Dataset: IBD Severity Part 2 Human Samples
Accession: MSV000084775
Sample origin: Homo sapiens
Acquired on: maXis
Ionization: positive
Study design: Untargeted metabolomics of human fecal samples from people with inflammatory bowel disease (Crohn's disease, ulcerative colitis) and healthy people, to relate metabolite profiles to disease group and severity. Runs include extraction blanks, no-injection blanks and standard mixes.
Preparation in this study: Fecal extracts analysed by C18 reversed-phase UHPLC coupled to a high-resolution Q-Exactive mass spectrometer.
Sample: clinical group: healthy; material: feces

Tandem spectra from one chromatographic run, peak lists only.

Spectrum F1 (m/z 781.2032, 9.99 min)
ProductMz,RA
223.065,0.639
225.060,0.283
267.000,0.337
281.055,0.285
282.051,0.230
285.012,0.261
297.084,0.265
299.062,0.287
300.062,0.509
342.014,0.237
355.072,1.000
356.073,0.857
357.067,0.657
360.033,0.448
361.025,0.365
371.103,0.257
372.102,0.468
373.103,0.680

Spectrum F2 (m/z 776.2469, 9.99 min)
ProductMz,RA
167.058,0.120
223.064,0.305
224.059,0.141
281.052,0.191
299.062,0.402
341.022,0.131
355.070,1.000
356.068,0.186
357.067,0.252
359.028,0.264
360.031,0.120
361.031,0.093
371.100,0.549
372.099,0.167
373.089,0.129
429.086,0.205
430.089,0.178
447.113,0.098

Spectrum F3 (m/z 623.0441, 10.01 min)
ProductMz,RA
289.943,0.058
290.930,0.053
329.958,0.072
331.954,0.155
351.964,0.072
373.966,0.045
393.970,0.224
413.978,0.119
415.971,0.160
455.988,0.146
457.978,0.044
475.996,0.142
477.989,0.332
478.993,0.056
540.005,1.000
541.010,0.100
558.018,0.371
559.020,0.044

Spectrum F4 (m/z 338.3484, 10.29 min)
ProductMz,RA
69.070,0.514
79.054,0.264
81.069,0.444
83.086,1.000
86.061,0.249
93.070,0.867
95.086,0.774
97.065,0.409
97.101,0.761
100.075,0.541
107.086,0.581
111.080,0.300
114.092,0.264
121.100,0.324
125.096,0.281
128.107,0.314
135.116,0.369
149.133,0.390

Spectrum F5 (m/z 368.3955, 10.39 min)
ProductMz,RA
71.087,0.042
74.060,0.054
88.076,0.072
102.091,0.194
109.100,0.053
116.108,0.051
164.155,0.042
172.167,0.043
368.390,1.000

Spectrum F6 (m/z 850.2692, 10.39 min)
ProductMz,RA
223.064,0.136
281.050,0.111
285.010,0.112
297.082,0.134
299.061,0.275
341.016,0.107
355.070,1.000
356.068,0.313
357.070,0.211
359.026,0.145
371.100,0.778
372.100,0.199
373.094,0.086
429.090,0.290
430.090,0.151
445.120,0.304
446.116,0.086
503.107,0.088

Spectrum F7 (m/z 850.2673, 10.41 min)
ProductMz,RA
223.063,0.221
281.051,0.137
297.081,0.162
299.062,0.212
341.016,0.091
355.070,1.000
356.072,0.448
357.070,0.179
359.030,0.215
361.025,0.090
371.099,0.792
372.103,0.307
373.094,0.180
429.086,0.390
430.087,0.130
431.090,0.120
445.118,0.302
446.119,0.148

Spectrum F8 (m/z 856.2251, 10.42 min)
ProductMz,RA
223.064,0.231
285.010,0.178
299.066,0.235
300.063,0.184
301.065,0.261
355.068,1.000
356.071,0.789
357.067,0.857
358.069,0.329
359.033,0.318
371.100,0.580
372.103,0.376
373.100,0.511
374.093,0.244
429.087,0.411
430.089,0.211
431.091,0.315
447.115,0.247

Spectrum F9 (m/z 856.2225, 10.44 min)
ProductMz,RA
223.065,0.136
225.059,0.150
239.096,0.119
287.011,0.116
300.061,0.119
355.072,0.523
356.068,0.394
357.072,0.661
371.099,0.334
372.103,0.346
373.092,0.230
374.100,0.117
429.091,0.260
430.092,0.164
431.087,0.272
446.122,0.131
447.122,0.177
856.213,1.000

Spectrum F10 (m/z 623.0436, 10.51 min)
ProductMz,RA
269.934,0.046
289.941,0.057
351.958,0.039
353.951,0.044
393.971,0.098
413.975,0.080
415.977,0.062
455.989,0.111
457.983,0.084
475.998,0.128
477.989,0.285
540.006,1.000
541.009,0.117
558.020,0.239

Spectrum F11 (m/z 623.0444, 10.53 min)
ProductMz,RA
168.004,0.061
237.118,0.054
309.953,0.052
331.956,0.137
351.961,0.055
353.956,0.108
373.966,0.088
393.971,0.236
413.974,0.075
415.969,0.127
455.989,0.150
457.987,0.059
475.993,0.209
477.991,0.454
540.007,1.000
541.009,0.112
558.018,0.482
559.012,0.065

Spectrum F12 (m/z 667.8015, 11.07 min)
ProductMz,RA
216.928,0.787
226.950,1.000
247.096,0.546
250.948,0.556
251.122,0.620
291.120,0.574
295.162,0.546
301.003,0.537
326.800,0.583
335.148,0.657
367.138,0.833
367.172,0.565
381.152,0.592
422.886,0.833
603.465,0.537
664.487,0.620
666.300,0.556

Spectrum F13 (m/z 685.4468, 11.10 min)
ProductMz,RA
158.964,0.496
205.047,0.481
209.078,0.579
226.949,1.000
349.195,0.436
621.385,0.474
683.307,0.451
683.572,0.902

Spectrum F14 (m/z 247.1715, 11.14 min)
ProductMz,RA
107.059,0.125
124.086,1.000
125.089,0.077
135.971,0.031
148.087,0.146
165.115,0.032

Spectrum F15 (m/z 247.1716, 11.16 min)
ProductMz,RA
66.034,0.135
83.061,0.048
107.061,0.135
124.087,1.000
125.091,0.067
136.087,0.044
148.087,0.123
165.113,0.041

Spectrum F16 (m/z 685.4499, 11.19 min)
ProductMz,RA
90.978,1.000
158.965,0.912
319.152,0.660
385.224,0.554
450.989,0.554
547.035,0.602
554.275,0.563

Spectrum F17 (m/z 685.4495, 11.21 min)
ProductMz,RA
683.603,1.000

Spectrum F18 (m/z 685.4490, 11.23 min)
ProductMz,RA
685.436,1.000

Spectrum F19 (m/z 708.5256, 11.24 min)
ProductMz,RA
123.040,0.039
148.983,0.052
158.963,0.061
191.032,0.041
249.149,0.038
439.203,0.061
495.265,0.629
496.273,0.173
551.330,0.980
552.331,0.417
553.341,0.133
607.324,0.042
607.390,1.000
608.394,0.423
609.397,0.128
663.454,0.812
664.455,0.353
665.463,0.089

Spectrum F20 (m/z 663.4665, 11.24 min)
ProductMz,RA
158.965,0.048
191.028,0.037
207.962,0.041
226.952,0.079
251.124,0.049
309.134,0.033
439.201,0.257
440.208,0.043
465.212,0.038
495.265,1.000
496.269,0.158
497.270,0.058
551.327,0.648
552.331,0.260
607.393,0.469
608.400,0.138
609.406,0.058
661.451,0.048

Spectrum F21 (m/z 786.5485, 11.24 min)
ProductMz,RA
122.095,0.189
124.086,1.000
226.951,0.078
284.956,0.042
439.201,0.044
495.267,0.063
496.262,0.060
551.341,0.150
607.391,0.341
608.386,0.100
663.453,0.305
664.449,0.100
783.177,0.059
783.539,0.278
783.867,0.271
784.204,0.114
784.539,0.051
784.879,0.051

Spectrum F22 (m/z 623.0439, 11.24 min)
ProductMz,RA
80.948,0.114
90.975,0.176
123.041,0.101
125.990,0.082
158.965,0.085
226.954,0.293
293.132,0.095
319.081,0.088
331.956,0.087
349.178,0.084
393.963,0.100
455.986,0.205
475.991,0.138
477.999,0.211
484.954,0.089
540.003,1.000
558.019,0.351
620.440,0.092

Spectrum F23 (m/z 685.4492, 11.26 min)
ProductMz,RA
685.436,1.000

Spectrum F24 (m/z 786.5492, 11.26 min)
ProductMz,RA
122.096,0.360
124.087,1.000
125.091,0.083
184.980,0.045
226.946,0.075
465.247,0.047
495.274,0.063
551.325,0.123
552.334,0.097
607.387,0.327
608.395,0.158
663.455,0.462
664.459,0.223
783.537,0.271
783.873,0.307
784.197,0.200
784.541,0.131
784.869,0.107

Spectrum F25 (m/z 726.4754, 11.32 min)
ProductMz,RA
685.435,1.000
686.437,0.451
687.441,0.112

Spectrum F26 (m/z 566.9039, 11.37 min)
ProductMz,RA
64.977,0.068
82.945,0.063
90.977,0.230
107.966,0.080
123.041,0.097
156.985,0.063
158.965,0.367
216.923,0.063
226.952,1.000
227.954,0.080
251.122,0.094
295.147,0.097
310.306,0.064
327.336,0.063
362.926,0.070
564.608,0.100
564.645,0.096
565.296,0.112

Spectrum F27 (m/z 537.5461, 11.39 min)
ProductMz,RA
62.981,0.045
90.977,0.080
123.042,0.087
158.965,0.052
181.086,0.042
209.077,0.081
230.985,0.036
231.061,0.039
239.088,0.054
281.295,0.223
282.279,1.000
283.281,0.267
284.286,0.041
299.307,0.148
300.308,0.058
309.167,0.045

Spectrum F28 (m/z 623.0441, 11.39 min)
ProductMz,RA
80.948,0.186
90.974,0.341
158.965,0.353
175.033,0.181
181.082,0.164
205.050,0.160
209.079,0.157
216.921,0.292
226.951,0.326
233.112,0.213
254.927,0.232
329.957,0.179
331.951,0.268
457.974,0.186
475.991,0.160
477.987,0.756
540.007,1.000
558.009,0.343

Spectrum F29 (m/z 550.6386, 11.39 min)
ProductMz,RA
82.944,1.000
158.965,0.750
163.074,0.869
235.132,0.881
314.049,0.809
380.178,0.786
481.265,0.738
489.262,0.691

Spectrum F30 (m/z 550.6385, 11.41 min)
ProductMz,RA
80.948,0.531
158.965,0.923
217.050,0.516
226.953,0.777
237.110,1.000
297.091,0.485

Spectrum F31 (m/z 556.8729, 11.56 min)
ProductMz,RA
128.953,0.217
158.966,0.335
216.924,0.230
216.977,0.159
223.066,0.189
226.951,1.000
239.098,0.197
249.071,0.207
265.106,0.164
279.119,0.156
311.150,0.207
325.168,0.169
352.900,0.151
353.154,0.261
354.894,0.179
490.941,0.187
554.294,0.230
555.276,0.289

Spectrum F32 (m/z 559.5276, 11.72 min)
ProductMz,RA
80.946,0.285
90.976,0.633
132.988,0.272
157.017,0.213
158.963,1.000
161.059,0.251
181.079,0.234
197.077,0.223
209.084,0.206
216.924,0.340
218.999,0.258
237.113,0.196
357.143,0.223

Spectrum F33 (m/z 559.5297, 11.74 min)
ProductMz,RA
90.977,1.000
124.012,0.218
156.987,0.387
158.964,0.778
165.055,0.287
181.085,0.287
191.027,0.218
216.918,0.506
226.954,0.644
237.119,0.345
252.966,0.295
339.168,0.333
557.324,0.245

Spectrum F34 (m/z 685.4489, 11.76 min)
ProductMz,RA
64.977,0.465
90.979,0.629
158.966,1.000
177.091,0.361
181.085,0.337
193.081,0.287
223.086,0.337
226.953,0.614
279.122,0.287
311.153,0.540
385.192,0.361
413.207,0.342
683.341,0.361
683.430,0.337
683.619,0.619

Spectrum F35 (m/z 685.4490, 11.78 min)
ProductMz,RA
90.976,0.693
132.987,0.832
193.080,0.614
226.953,1.000
309.167,0.643
363.215,0.663
369.153,0.752
381.149,0.822
391.221,0.683
421.225,0.653
503.989,0.752
683.517,0.564
683.632,0.891

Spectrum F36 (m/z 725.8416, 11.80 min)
ProductMz,RA
158.965,0.059
216.922,0.103
226.952,0.103
383.167,0.044
418.968,0.060
420.886,0.081
467.956,0.043
519.250,0.072
655.027,0.043
685.434,1.000
686.438,0.434
687.449,0.142
706.468,0.050
722.358,0.046
723.276,0.050
723.417,0.047
723.466,0.081

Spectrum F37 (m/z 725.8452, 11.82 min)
ProductMz,RA
158.964,0.097
226.952,0.149
323.143,0.045
351.169,0.045
352.893,0.110
420.875,0.068
685.433,1.000
686.443,0.454
687.440,0.076
723.475,0.055

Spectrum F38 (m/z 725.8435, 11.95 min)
ProductMz,RA
90.977,0.050
148.985,0.062
191.035,0.050
216.921,0.092
226.953,0.256
243.945,0.062
325.157,0.065
352.897,0.152
354.896,0.087
383.172,0.049
488.864,0.085
608.936,0.046
635.312,0.048
685.435,1.000
685.962,0.053
686.435,0.442
687.443,0.169
723.348,0.057

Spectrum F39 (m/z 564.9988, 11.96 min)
ProductMz,RA
90.979,0.069
158.964,0.211
197.078,0.090
216.922,0.073
223.096,0.058
226.950,1.000
227.957,0.097
294.936,0.079
330.840,0.060
362.929,0.206
430.912,0.059
447.204,0.049
448.988,0.057
561.512,0.053
562.110,0.050
562.429,0.053
563.311,0.088
563.378,0.064

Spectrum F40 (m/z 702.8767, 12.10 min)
ProductMz,RA
90.977,0.032
158.963,0.173
176.973,0.033
200.951,0.031
216.925,0.043
226.951,1.000
294.939,0.057
326.901,0.042
362.926,0.198
363.929,0.036
430.913,0.046

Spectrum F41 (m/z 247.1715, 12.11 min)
ProductMz,RA
83.061,0.064
107.060,0.104
124.087,1.000
125.089,0.062
148.087,0.172
165.113,0.047

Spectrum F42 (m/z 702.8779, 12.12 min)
ProductMz,RA
90.977,0.079
158.965,0.149
226.951,1.000
227.956,0.058
294.938,0.033
362.927,0.192
430.912,0.048

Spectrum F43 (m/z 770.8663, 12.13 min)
ProductMz,RA
90.976,0.030
158.964,0.122
226.951,1.000
227.954,0.031
294.937,0.070
362.926,0.354
430.913,0.302
498.901,0.057
566.889,0.040

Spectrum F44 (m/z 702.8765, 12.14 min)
ProductMz,RA
90.977,0.054
158.964,0.141
226.951,1.000
227.956,0.039
294.937,0.057
362.926,0.231
430.915,0.103

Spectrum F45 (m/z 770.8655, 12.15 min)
ProductMz,RA
90.975,0.038
158.965,0.066
226.951,1.000
227.955,0.033
294.941,0.103
362.926,0.396
430.913,0.367
498.896,0.080
566.896,0.035

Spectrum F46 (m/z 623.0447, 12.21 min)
ProductMz,RA
289.939,0.060
331.954,0.087
351.963,0.083
353.954,0.045
393.971,0.241
413.975,0.104
415.975,0.125
455.985,0.161
457.986,0.058
475.998,0.179
477.987,0.392
478.980,0.042
540.007,1.000
541.010,0.089
558.019,0.349
